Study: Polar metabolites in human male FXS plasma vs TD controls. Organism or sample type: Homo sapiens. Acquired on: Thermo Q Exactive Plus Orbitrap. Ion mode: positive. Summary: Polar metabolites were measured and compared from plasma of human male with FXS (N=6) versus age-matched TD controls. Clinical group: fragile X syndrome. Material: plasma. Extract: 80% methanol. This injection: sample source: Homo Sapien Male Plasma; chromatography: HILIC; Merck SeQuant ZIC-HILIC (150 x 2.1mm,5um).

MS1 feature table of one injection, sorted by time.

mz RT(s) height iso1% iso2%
96.958 735 4.9e4 - -
959.326 737 8.9e4 - -
759.803 739 7.3e4 - -
388.341 739 5.0e4 - -
161.096 739 4.7e4 - -
199.108 741 6.0e4 - -
140.082 742 5.1e4 - -
915.575 744 1.4e5 - -
88.079 744 8.2e4 - -
118.091 744 6.9e4 - -
225.144 744 6.4e4 - -
74.099 744 6.1e4 - -
132.150 745 1.3e5 - -
294.202 745 1.2e5 - -
105.106 745 7.2e4 - -
255.155 745 7.1e4 - -
183.113 745 6.1e4 - -
129.139 745 5.3e4 - -
226.086 747 1.5e5 - -
870.048 747 1.1e5 - -
165.113 747 4.6e4 - -
147.119 748 6.7e4 - -
161.165 748 5.8e4 - -
231.181 748 5.3e4 - -
251.135 748 5.1e4 - -
222.112 750 7.9e4 - -
331.165 750 7.5e4 - -
225.052 750 6.6e4 - -
130.091 750 5.3e4 - -
176.139 750 5.2e4 - -
112.095 750 5.1e4 - -
136.106 751 1.6e5 - -
238.176 751 1.1e5 - -
89.098 751 9.8e4 - -
315.187 751 8.3e4 - -
260.171 751 7.0e4 - -
195.134 751 5.6e4 - -
191.077 752 3.6e5 - -
153.133 752 2.3e5 - -
169.094 752 1.7e5 - -
